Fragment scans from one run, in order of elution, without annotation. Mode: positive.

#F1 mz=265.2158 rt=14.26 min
95.050|100;109.082|88;133.065|81;57.028|81;149.005|77;121.110|77;177.097|71;69.053|71;81.044|70;135.005|58;223.077|56;67.011|55;219.058|55;111.129|47;229.112|47;107.096|45;247.080|40;137.063|39;97.036|37;54.927|36;82.979|36;159.051|35

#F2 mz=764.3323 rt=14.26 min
142.053|100;88.041|27;201.201|7;133.177|6;306.121|5;566.227|5;228.208|4;480.548|4;483.051|4;602.265|4;421.815|4;706.161|3;401.217|3;357.165|3;110.996|3;97.118|3;704.326|3;553.699|3;576.480|3;515.818|3;554.823|3;746.416|3

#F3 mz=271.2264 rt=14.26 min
56.950|100;57.900|97;95.007|94;254.195|88;228.186|61;85.067|57;81.049|56;230.209|54;107.087|43;123.072|43;66.965|42;54.905|39;84.059|37;110.140|35;93.038|34;121.021|34;159.997|31;216.092|31;98.102|30;172.189|30;71.045|29;153.086|28

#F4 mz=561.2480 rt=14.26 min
133.038|100;119.048|16;411.169|11;243.100|7;543.084|6;521.002|5;123.101|4;136.029|4;517.289|4;525.087|3;269.066|3;149.011|3;461.340|3;467.199|3;110.894|3;413.147|3;423.186|3;265.135|2;501.178|2;166.191|2;505.486|2;80.973|2

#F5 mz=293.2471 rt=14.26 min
123.027|100;197.084|14;101.055|10;149.012|10;275.079|3;237.104|2;70.984|2;85.084|2;68.975|2;109.127|2;81.068|2;57.012|2;102.110|2;95.029|2;202.044|2;233.154|2;247.179|2;121.038|1;257.092|1;251.164|1;144.918|1;105.040|1

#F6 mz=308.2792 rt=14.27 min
88.910|100;57.038|95;151.030|85;101.036|62;71.053|58;85.032|49;133.056|36;58.994|24;97.102|21;291.279|20;95.032|18;109.111|16;272.190|15;107.003|15;273.087|14;121.926|14;290.291|13;129.029|13;99.008|13;121.068|13;234.273|13;122.992|11

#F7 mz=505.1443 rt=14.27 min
121.036|100;137.986|79;411.099|65;146.952|38;123.110|37;164.960|32;375.362|27;300.951|23;167.109|22;487.149|19;346.962|16;286.223|15;136.080|14;461.185|14;299.097|14;381.150|14;124.099|13;417.090|13;487.577|11;445.112|11;163.170|11;219.111|9

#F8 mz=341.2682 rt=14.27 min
98.993|100;73.019|77;91.088|73;324.969|27;323.185|17;81.013|16;54.979|16;285.053|9;176.993|8;229.068|8;109.110|8;56.938|8;67.026|8;97.011|7;111.023|7;299.017|7;281.205|7;85.041|7;57.996|6;69.034|6;121.004|6;305.203|6

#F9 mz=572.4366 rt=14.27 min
89.114|100;133.001|97;555.404|55;134.080|36;177.033|33;85.018|24;416.260|23;501.989|22;554.979|22;327.198|22;86.041|20;285.186|20;90.017|20;70.999|19;119.107|19;373.235|18;219.986|18;486.318|18;184.081|17;556.559|17;216.105|17;139.056|16

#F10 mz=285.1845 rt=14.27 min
99.120|100;268.910|95;267.229|90;57.027|79;144.085|68;95.004|62;71.029|60;84.082|60;123.073|53;109.061|48;69.032|44;83.063|35;173.001|35;228.903|31;54.939|31;88.061|30;142.005|29;81.011|29;155.057|28;145.078|28;159.947|27;133.031|27

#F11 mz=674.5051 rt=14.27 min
133.026|100;89.036|88;85.092|36;177.115|35;71.032|29;83.116|20;459.417|19;87.027|16;175.052|11;99.077|9;459.023|7;221.181|7;199.256|5;499.205|5;657.445|4;130.959|4;480.736|4;81.104|3;515.811|3;546.145|3;219.081|3;125.110|3

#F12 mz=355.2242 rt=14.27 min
284.912|100;73.039|71;91.052|65;56.964|22;269.078|16;199.072|16;249.232|13;299.119|11;95.043|11;267.118|11;83.051|10;119.101|9;337.182|9;99.015|8;231.048|8;149.121|8;54.956|7;85.013|7;109.083|6;101.046|6;111.109|6;160.907|6

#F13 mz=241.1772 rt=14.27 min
102.052|100;187.047|84;56.981|81;145.125|61;54.911|60;123.148|53;159.017|47;173.024|46;201.106|45;143.116|44;80.967|43;202.168|39;225.108|37;109.027|34;68.959|27;105.083|27;84.023|26;71.020|26;134.973|25;95.057|25;147.067|25;215.151|24

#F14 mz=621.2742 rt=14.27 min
566.258|100;510.146|36;509.180|16;565.183|12;337.003|4;377.038|3;393.054|3;454.079|3;394.035|2;89.019|2;567.087|2;453.144|2;338.020|2;183.977|1;104.120|1;173.072|1;377.867|1;134.080|1;604.156|1;505.398|1;82.945|1;522.325|1

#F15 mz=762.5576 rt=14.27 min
89.060|100;133.003|77;142.138|75;85.110|63;71.099|38;450.472|31;177.202|25;174.910|23;355.191|23;547.212|22;88.032|20;123.070|19;243.206|17;86.948|16;439.925|16;707.287|16;732.080|14;97.096|13;90.930|13;509.358|12;83.068|12;69.055|12

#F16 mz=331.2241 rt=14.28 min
99.063|100;108.049|28;271.072|27;313.212|20;148.993|17;80.876|10;228.913|9;121.144|9;177.046|9;83.112|9;135.059|8;175.136|8;54.917|7;109.018|7;188.998|7;107.004|7;295.183|6;201.104|6;150.980|6;149.938|6;285.073|6;215.087|6

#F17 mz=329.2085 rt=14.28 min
98.963|100;187.064|69;269.110|15;96.992|13;311.171|12;227.028|12;240.055|12;175.056|9;222.035|9;255.146|8;111.101|8;199.126|8;81.066|8;95.108|7;68.979|7;171.082|7;83.109|7;177.159|6;209.152|6;122.963|6;165.071|5;57.024|5

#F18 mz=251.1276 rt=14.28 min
58.961|100;148.952|26;99.057|23;233.108|23;56.949|20;95.006|19;191.179|18;133.016|9;120.054|9;121.090|9;109.072|9;209.038|9;81.043|9;123.083|7;69.048|6;135.057|6;195.103|6;177.100|6;223.018|5;163.072|5;67.046|5;137.139|5

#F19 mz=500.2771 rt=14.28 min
360.189|100;410.374|54;438.273|54;483.326|49;354.175|49;359.274|37;133.158|33;62.064|31;441.492|28;387.163|28;195.061|27;441.174|26;74.091|25;201.104|25;121.070|24;165.033|23;409.955|22;131.078|19;315.130|19;156.976|18;411.172|17;466.338|17

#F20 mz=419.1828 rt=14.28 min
148.964|100;71.015|83;85.043|54;57.064|36;307.124|30;251.042|15;363.177|14;401.426|8;166.917|7;135.023|5;197.108|5;127.140|4;177.105|4;383.344|4;373.210|3;359.067|3;97.105|3;133.057|3;137.039|3;279.129|3;327.092|3;81.075|3

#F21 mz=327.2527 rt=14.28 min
99.026|100;271.075|29;232.992|26;152.993|24;95.025|19;215.029|17;175.004|17;309.200|11;229.134|10;109.054|10;251.016|10;66.949|9;81.074|8;122.994|8;171.069|7;225.097|7;84.998|7;197.130|7;70.959|6;281.006|6;56.992|6;89.053|6

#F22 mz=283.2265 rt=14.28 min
141.998|100;88.042|39;54.922|11;56.980|1;69.048|1;268.919|1;95.123|1

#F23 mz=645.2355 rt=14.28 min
123.060|100;627.126|78;191.977|73;393.106|58;213.155|58;133.084|54;605.206|53;385.179|51;465.155|51;95.012|40;627.529|39;384.055|39;189.016|38;582.116|37;336.827|37;200.195|36;375.013|35;96.907|34;195.871|34;418.435|33;609.236|32;184.158|31

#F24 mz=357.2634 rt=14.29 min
287.007|100;339.202|74;73.024|68;111.070|61;91.010|59;81.057|44;109.036|40;135.133|39;265.311|36;82.980|35;216.162|35;100.953|34;123.076|32;57.024|31;95.035|30;321.193|27;97.042|27;129.029|26;120.984|24;99.051|24;247.206|24;69.101|23

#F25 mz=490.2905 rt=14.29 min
431.245|100;184.027|60;285.313|57;146.880|55;99.002|50;104.080|36;395.228|22;86.002|22;472.184|14;119.071|12;335.172|9;136.051|9;430.750|9;246.251|9;193.092|8;123.115|8;94.954|8;117.013|8;455.324|8;101.015|7;115.060|7;102.057|7

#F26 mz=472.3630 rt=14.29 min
127.127|100;322.287|35;85.006|27;95.042|21;123.078|18;102.124|17;119.022|17;59.931|15;81.112|15;56.923|13;302.046|13;454.450|12;97.108|12;92.926|11;231.123|11;331.196|11;91.110|11;103.010|10;135.042|10;173.169|10;437.373|10;133.026|9

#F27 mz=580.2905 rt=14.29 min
133.050|100;429.246|18;302.161|18;301.101|15;279.151|11;119.086|9;134.024|8;80.976|7;183.967|6;412.301|6;562.235|6;89.001|6;110.985|6;215.087|5;142.100|5;136.143|5;563.262|5;346.134|5;293.342|5;411.032|4;161.914|4;85.004|4

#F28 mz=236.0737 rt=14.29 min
218.984|100;140.987|64;95.017|60;57.012|46;180.085|38;104.997|16;179.086|15;58.030|15;77.025|14;104.124|13;55.971|8;221.041|7;133.156|7;218.071|6;81.090|5;166.086|5;159.079|4;107.074|4;123.021|4;208.083|4;135.085|4;70.055|4

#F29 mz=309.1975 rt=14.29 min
253.123|100;58.957|81;123.021|31;196.997|23;207.090|16;249.172|13;83.075|12;109.150|11;291.258|10;193.132|8;179.037|7;81.061|7;151.023|7;133.149|7;121.105|7;107.114|6;84.976|6;71.015|6;117.132|6;127.068|6;149.037|6;136.995|6

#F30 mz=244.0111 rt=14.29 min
83.117|100;54.994|62;159.900|43;73.004|23;84.897|13;188.025|13;215.972|12;111.938|12;225.841|10;57.075|7;157.898|6;184.188|5;123.114|5;102.080|5;109.072|5;226.143|5;103.049|5;140.891|5;131.952|5;87.014|4;113.018|4;93.093|4

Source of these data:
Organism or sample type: Homo sapiens
MS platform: Orbitrap Eclipse
Preparation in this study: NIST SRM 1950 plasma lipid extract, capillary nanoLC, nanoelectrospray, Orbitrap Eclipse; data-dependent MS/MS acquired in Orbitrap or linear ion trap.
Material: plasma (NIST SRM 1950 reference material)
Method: MS/MS in quadrupole linear ion trap
Title: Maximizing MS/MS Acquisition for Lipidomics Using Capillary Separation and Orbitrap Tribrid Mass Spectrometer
